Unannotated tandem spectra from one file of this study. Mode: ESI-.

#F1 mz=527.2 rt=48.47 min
DOMINANT: 481.3,509.3
MINOR: 365.2,483.5,465.4

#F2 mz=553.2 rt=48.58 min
DOMINANT: 507.2

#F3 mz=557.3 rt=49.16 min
DOMINANT: 511.3

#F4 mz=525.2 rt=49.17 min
DOMINANT: 363.3
INTERMEDIATE: 405.3
MINOR: 345.3,465.3,507.3

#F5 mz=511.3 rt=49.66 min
DOMINANT: 349.3
INTERMEDIATE: 160.9,382.3
MINOR: 467.1,179.0,223.1,331.2

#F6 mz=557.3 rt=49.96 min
DOMINANT: 511.3

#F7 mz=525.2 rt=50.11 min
DOMINANT: 301.2,363.2
INTERMEDIATE: 345.2,507.3,257.2,201.1,465.2
MINOR: 405.2,303.3,481.3

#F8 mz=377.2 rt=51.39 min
DOMINANT: 359.2

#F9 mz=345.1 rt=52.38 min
DOMINANT: 257.2,301.1
INTERMEDIATE: 239.2,283.2

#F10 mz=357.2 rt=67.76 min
DOMINANT: 339.3
INTERMEDIATE: 341.4
MINOR: 323.4,311.1,285.3,313.1

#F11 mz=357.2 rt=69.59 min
DOMINANT: 339.2
INTERMEDIATE: 341.3,323.4

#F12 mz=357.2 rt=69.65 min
DOMINANT: 339.3
INTERMEDIATE: 341.3
MINOR: 323.2,311.3,313.2

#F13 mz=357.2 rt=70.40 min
DOMINANT: 339.2
INTERMEDIATE: 341.3,323.3
MINOR: 311.1,271.3

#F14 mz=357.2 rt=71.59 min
DOMINANT: 339.2
INTERMEDIATE: 341.3
MINOR: 323.3,311.2

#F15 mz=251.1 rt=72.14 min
DOMINANT: 251.1
MINOR: 207.2,208.1,223.2,221.9,209.1,101.1,236.3,233.0,224.0,195.2,181.2

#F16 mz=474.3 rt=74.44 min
DOMINANT: 277.3

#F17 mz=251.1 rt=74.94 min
DOMINANT: 251.1
MINOR: 207.2,222.8,208.0,209.3,179.2,224.3,235.9,233.0,195.2

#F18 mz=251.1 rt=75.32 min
DOMINANT: 251.1
MINOR: 223.1,207.2,209.2,208.0,233.2,222.3,169.2,195.1,170.9,179.1

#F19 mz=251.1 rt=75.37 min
DOMINANT: 251.1
MINOR: 233.0,207.2,223.2,208.0,222.2,209.1,234.9,206.2

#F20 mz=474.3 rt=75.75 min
DOMINANT: 277.2

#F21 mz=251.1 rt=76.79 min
DOMINANT: 251.1
MINOR: 207.1,209.2,233.2,222.9,208.1,179.1,222.0,187.1,195.1,161.1,183.1,97.1

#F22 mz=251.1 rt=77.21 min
DOMINANT: 251.1
MINOR: 209.3,223.2,207.1,233.2,206.0,181.1,222.1,169.1,183.2,161.1,163.1,123.1,193.9,137.8

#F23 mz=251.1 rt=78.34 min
DOMINANT: 251.1
MINOR: 207.2,209.2,233.1,223.1,208.2,96.9,180.9,101.0,236.1,161.0,85.1,179.2

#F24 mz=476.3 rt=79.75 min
DOMINANT: 279.3

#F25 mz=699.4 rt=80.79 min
DOMINANT: 653.3
INTERMEDIATE: 397.2

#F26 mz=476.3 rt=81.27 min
DOMINANT: 279.2

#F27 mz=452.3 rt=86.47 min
DOMINANT: 255.2

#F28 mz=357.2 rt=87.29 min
DOMINANT: 339.2
INTERMEDIATE: 341.4
MINOR: 285.2,315.2,297.3,323.4,299.3,215.2

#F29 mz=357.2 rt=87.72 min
DOMINANT: 339.2
INTERMEDIATE: 341.3
MINOR: 285.3,299.4,323.3,297.3,257.1,271.3,263.4,243.4

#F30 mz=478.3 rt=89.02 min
DOMINANT: 281.4

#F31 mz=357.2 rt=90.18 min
DOMINANT: 339.2
INTERMEDIATE: 341.3
MINOR: 285.3,323.3,271.2,297.3,229.2,299.3,243.2,287.2,315.4,257.1

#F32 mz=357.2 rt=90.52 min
DOMINANT: 339.2
INTERMEDIATE: 341.4
MINOR: 285.2,299.4,297.3,323.3,229.1,315.4,215.1,201.1,295.2,257.3

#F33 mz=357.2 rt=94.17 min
DOMINANT: 339.2
INTERMEDIATE: 341.4
MINOR: 299.4,323.3,229.2,243.2,313.2,257.3,185.1

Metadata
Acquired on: LTQ-FT
